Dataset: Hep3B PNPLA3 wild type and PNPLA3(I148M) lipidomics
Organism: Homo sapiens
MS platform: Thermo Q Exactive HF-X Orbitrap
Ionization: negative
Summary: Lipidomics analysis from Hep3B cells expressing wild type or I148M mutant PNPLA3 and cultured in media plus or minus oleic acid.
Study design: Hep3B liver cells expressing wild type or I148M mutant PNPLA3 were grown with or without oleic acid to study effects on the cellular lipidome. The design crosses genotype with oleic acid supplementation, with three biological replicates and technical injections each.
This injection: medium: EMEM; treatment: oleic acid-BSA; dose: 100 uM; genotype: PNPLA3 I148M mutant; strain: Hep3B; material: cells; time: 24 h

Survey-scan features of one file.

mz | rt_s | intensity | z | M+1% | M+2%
830.4949 | 623 | 1.1e6 | 1 | 47 | -
719.5866 | 624 | 5.4e5 | - | - | -
883.5343 | 626 | 4.8e6 | 1 | 52 | -
554.4787 | 626 | 2.3e6 | 1 | 40 | 6
771.5185 | 626 | 1.2e6 | 1 | 47 | -
622.4663 | 626 | 2.7e6 | 1 | 37 | 11
746.6100 | 626 | 2.3e6 | - | - | -
724.4929 | 626 | 4.4e5 | 1 | 53 | -
797.6027 | 627 | 1.2e7 | 1 | 49 | 14
729.6155 | 627 | 1.0e7 | 1 | 52 | 15
843.5926 | 627 | 1.2e6 | 1 | 70 | 29
838.5607 | 627 | 4.7e5 | 1 | 52 | 21
788.5457 | 628 | 2.1e6 | 1 | 46 | 14
906.6161 | 628 | 1.0e6 | 1 | 55 | 23
815.6038 | 628 | 5.1e5 | 1 | 23 | -
293.1758 | 628 | 3.9e5 | - | - | -
885.5494 | 629 | 5.4e6 | 1 | 51 | 15
827.5637 | 629 | 1.0e6 | - | - | -
762.5968 | 629 | 4.4e5 | - | - | -
859.5874 | 629 | 4.2e5 | 1 | 54 | -
753.5421 | 629 | 4.0e5 | 1 | 40 | -
383.3529 | 631 | 4.2e5 | 1 | 33 | -
709.6467 | 632 | 3.2e6 | 1 | 53 | 13
777.6339 | 632 | 2.1e6 | 1 | 56 | 14
841.5212 | 632 | 1.8e6 | 1 | 53 | 13
725.6418 | 632 | 1.4e6 | 1 | 56 | 18
909.5080 | 632 | 5.5e5 | 1 | 65 | -
849.5662 | 632 | 4.0e5 | - | - | -
773.5342 | 633 | 1.1e8 | 1 | 48 | 13
745.6106 | 633 | 2.9e6 | - | - | -
1548.0738 | 633 | 9.6e5 | 1 | 104 | 51
784.5135 | 634 | 4.5e5 | 1 | 57 | -
767.3033 | 634 | 3.7e5 | - | - | -
871.5346 | 635 | 2.2e6 | 1 | 51 | 16
1476.0994 | 635 | 1.4e6 | 1 | 95 | 48
738.5083 | 635 | 1.2e6 | 1 | 43 | -
750.5061 | 635 | 1.1e6 | 1 | 50 | 16
1450.1323 | 637 | 2.1e6 | 1 | 85 | 43
747.5664 | 638 | 1.0e8 | 1 | 45 | 12
687.5436 | 638 | 6.3e6 | 1 | 39 | 11
815.5540 | 638 | 2.7e6 | 1 | 49 | 14
877.5236 | 638 | 4.9e5 | - | - | -
740.5471 | 639 | 1.4e7 | 1 | 45 | 11
799.6101 | 639 | 8.8e5 | - | - | -
1443.1120 | 639 | 4.2e5 | 1 | 104 | 45
741.6474 | 639 | 3.9e5 | - | - | -
753.5551 | 639 | 3.7e5 | - | - | -
739.5422 | 640 | 9.4e5 | - | - | -
733.5029 | 640 | 5.4e5 | - | - | -
534.4887 | 641 | 4.2e5 | 1 | 48 | -
580.4945 | 642 | 4.1e6 | 1 | 35 | 8
810.5289 | 642 | 6.1e5 | 1 | 46 | -
648.4821 | 643 | 4.7e6 | 1 | 41 | 7
777.6339 | 644 | 1.2e6 | 1 | 46 | 11
850.5606 | 646 | 8.5e6 | 1 | 51 | -
719.5864 | 646 | 4.5e5 | 1 | 47 | 48
773.5342 | 647 | 2.3e7 | 1 | 49 | 13
248.9602 | 647 | 8.7e6 | 1 | 4 | 1
729.6157 | 647 | 6.2e6 | 1 | 52 | -
659.5136 | 647 | 1.8e6 | 1 | 41 | 11
709.6469 | 647 | 1.1e6 | 1 | 46 | 13
747.6094 | 647 | 6.4e5 | 1 | 24 | 10
799.5498 | 648 | 8.4e6 | 1 | 54 | -
782.6382 | 648 | 5.1e6 | 1 | 43 | 12
365.3425 | 648 | 6.9e5 | 1 | 22 | -
563.2278 | 648 | 6.4e5 | 1 | 26 | 40
561.2275 | 648 | 4.7e5 | - | - | -
505.3505 | 648 | 4.6e5 | 1 | 36 | -
560.2281 | 648 | 4.5e5 | - | - | -
473.3440 | 649 | 3.9e5 | 1 | 31 | -
562.2292 | 649 | 3.8e5 | - | - | -
738.5086 | 650 | 1.1e6 | 1 | 44 | 14
761.5306 | 650 | 7.9e5 | - | - | -
712.4925 | 650 | 6.4e5 | 1 | 37 | -
753.5387 | 650 | 5.2e5 | - | - | -
726.5088 | 650 | 4.9e5 | 1 | 47 | -
744.5639 | 650 | 1.2e7 | 1 | 48 | 13
759.5186 | 650 | 1.5e6 | 1 | 40 | -
698.5579 | 650 | 1.3e6 | 1 | 45 | -
797.5369 | 650 | 5.0e5 | 1 | 75 | -
762.5947 | 651 | 5.0e5 | 1 | 53 | -
734.5360 | 651 | 3.7e5 | 1 | 41 | 48
764.5146 | 652 | 5.4e6 | 1 | 19 | -
812.5507 | 652 | 2.3e6 | 1 | 51 | 23
818.5174 | 652 | 6.9e5 | - | - | -
876.5762 | 653 | 6.3e6 | 1 | 53 | 16
797.6026 | 653 | 4.0e6 | 1 | 50 | 14
813.5980 | 653 | 2.0e6 | 1 | 56 | 13
777.6325 | 653 | 8.7e5 | - | - | -
793.6293 | 653 | 6.5e5 | 1 | 40 | -
648.4822 | 653 | 5.6e5 | 1 | 38 | -
1468.0375 | 653 | 4.4e5 | 1 | 90 | 43
830.4958 | 654 | 9.4e5 | 1 | 53 | 15
762.5082 | 655 | 4.3e7 | 1 | 48 | -
750.5296 | 655 | 2.3e7 | 1 | 45 | 11
235.9258 | 657 | 5.6e6 | - | - | -
249.9779 | 657 | 2.0e6 | - | - | -
231.9314 | 657 | 1.9e6 | - | - | -
1494.0524 | 658 | 6.7e5 | 1 | 82 | 53
773.5816 | 658 | 4.1e6 | 1 | 45 | 12
788.5238 | 660 | 8.9e7 | 1 | 52 | 14
662.4765 | 660 | 5.8e5 | 1 | 43 | -
1520.0683 | 661 | 1.9e6 | 1 | 89 | 46
856.5114 | 661 | 1.5e6 | 1 | 49 | 14
885.5502 | 661 | 1.2e6 | 1 | 58 | 19
1578.0533 | 661 | 7.7e5 | 1 | 90 | 62
909.5474 | 663 | 2.7e6 | 1 | 59 | 24
776.6111 | 665 | 8.4e5 | - | - | -
776.6528 | 665 | 4.1e5 | - | - | -
776.1298 | 665 | 3.8e5 | - | - | -
776.5453 | 666 | 1.4e8 | 1 | 46 | 12
826.5608 | 666 | 3.7e7 | 1 | 51 | 14
716.5233 | 666 | 3.6e6 | 1 | 49 | -
1508.0901 | 666 | 2.7e6 | 1 | 89 | 43
844.5325 | 666 | 2.5e6 | 1 | 44 | -
1558.1063 | 666 | 1.2e6 | 1 | 92 | -
894.5470 | 666 | 5.9e5 | 1 | 59 | -
782.8863 | 666 | 4.5e5 | - | - | -
770.2798 | 666 | 4.1e5 | - | - | -
746.5145 | 667 | 3.7e5 | - | - | -
836.5365 | 668 | 1.1e6 | 1 | 31 | -
1584.1227 | 668 | 7.4e5 | - | - | -
214.4959 | 670 | 4.1e5 | - | - | -
688.4924 | 671 | 7.2e6 | 1 | 41 | 10
1585.1247 | 671 | 7.1e5 | 1 | 75 | 25
1534.1056 | 672 | 1.8e6 | 1 | 90 | 44
743.5431 | 673 | 9.0e5 | 1 | 26 | -
852.5762 | 673 | 2.6e7 | 1 | 50 | 16
787.5495 | 673 | 7.1e5 | - | - | -
920.5641 | 673 | 4.4e5 | 1 | 64 | -
734.4975 | 674 | 4.8e5 | 1 | 44 | -
802.5607 | 675 | 8.3e7 | 1 | 48 | 14
861.5499 | 675 | 2.2e7 | 1 | 50 | 16
834.5294 | 675 | 6.2e6 | 1 | 54 | -
749.5814 | 675 | 3.7e6 | 1 | 45 | 12
870.5484 | 675 | 1.3e6 | 1 | 53 | -
1560.1183 | 675 | 8.6e5 | 1 | 91 | 50
1610.1366 | 675 | 4.0e5 | 1 | 124 | 56
840.5534 | 676 | 7.3e5 | 1 | 57 | -
806.4959 | 678 | 1.2e6 | 1 | 42 | -
1470.0531 | 678 | 6.7e5 | 1 | 98 | 69
802.4720 | 678 | 5.0e5 | - | - | -
738.5085 | 679 | 8.6e7 | 1 | 45 | 12
568.4945 | 679 | 2.0e6 | 1 | 37 | 10
1496.0690 | 679 | 1.9e6 | 1 | 79 | 35
878.5914 | 679 | 1.1e6 | 1 | 47 | 17
1478.0218 | 679 | 6.3e5 | 1 | 100 | -
636.4823 | 679 | 5.4e5 | - | - | -
1504.0381 | 680 | 8.6e5 | 1 | 74 | 39
214.4991 | 680 | 5.0e5 | - | - | -
760.5138 | 681 | 6.1e6 | 1 | 43 | -
721.5031 | 682 | 3.6e6 | 1 | 38 | 10
911.5657 | 682 | 2.9e6 | 1 | 51 | 19
764.5897 | 683 | 7.1e5 | - | - | -
885.5502 | 684 | 1.5e8 | 1 | 53 | 16
1651.0795 | 684 | 2.5e6 | 1 | 104 | 58
1522.0844 | 684 | 1.5e6 | 1 | 101 | 53
953.5370 | 684 | 1.2e6 | 1 | 51 | -
1643.1108 | 684 | 9.9e5 | 1 | 98 | 52
1772.1021 | 684 | 7.6e5 | 1 | 85 | 57
764.1507 | 684 | 5.2e5 | - | - | -
764.5240 | 685 | 1.8e8 | 1 | 48 | 13
1530.0527 | 685 | 2.6e6 | 1 | 88 | 45
231.9313 | 685 | 2.1e6 | - | - | -
764.9096 | 685 | 6.1e5 | 1 | 59 | -
886.0372 | 685 | 5.6e5 | - | - | -
1514.0511 | 685 | 5.3e5 | - | - | -
770.7203 | 685 | 4.9e5 | - | - | -
893.2796 | 685 | 4.4e5 | - | - | -
758.4024 | 685 | 4.3e5 | - | - | -
877.9211 | 685 | 4.2e5 | - | - | -
214.4942 | 686 | 4.3e5 | - | - | -
832.5112 | 686 | 2.0e6 | 1 | 57 | -
894.4822 | 686 | 3.9e5 | - | - | -
747.5189 | 687 | 4.4e7 | 1 | 45 | 11
1548.1007 | 687 | 7.1e5 | 1 | 83 | 50
1513.0496 | 687 | 5.6e5 | - | - | -
815.5071 | 688 | 4.8e5 | 1 | 38 | -
1480.0395 | 688 | 3.9e5 | - | - | -
786.5293 | 689 | 6.8e6 | 1 | 44 | 14
790.5391 | 691 | 1.5e7 | 1 | 50 | 14
828.5763 | 692 | 2.7e7 | 1 | 49 | 14
714.5083 | 693 | 1.8e7 | 1 | 45 | -
761.5807 | 693 | 1.5e6 | 1 | 41 | -
896.5636 | 693 | 8.4e5 | - | - | -
782.4958 | 693 | 5.2e5 | 1 | 48 | -
768.5558 | 693 | 4.0e5 | - | - | -
861.5496 | 695 | 1.4e6 | 1 | 46 | 17
773.5342 | 697 | 2.4e7 | 1 | 47 | 13
841.5219 | 697 | 4.9e5 | 1 | 55 | -
810.5293 | 698 | 9.6e6 | 1 | 48 | 14
740.5243 | 699 | 4.5e7 | 1 | 46 | 13
808.5113 | 700 | 1.3e6 | 1 | 53 | -
746.5135 | 701 | 3.7e6 | - | - | -
836.5445 | 703 | 2.7e6 | 1 | 52 | 16
797.5354 | 705 | 1.8e6 | 1 | 49 | 15
772.5292 | 705 | 1.4e6 | - | - | -
764.5452 | 706 | 4.2e6 | 1 | 45 | 12
873.5501 | 707 | 5.9e5 | 1 | 53 | -
797.6048 | 708 | 3.8e7 | 1 | 45 | 13
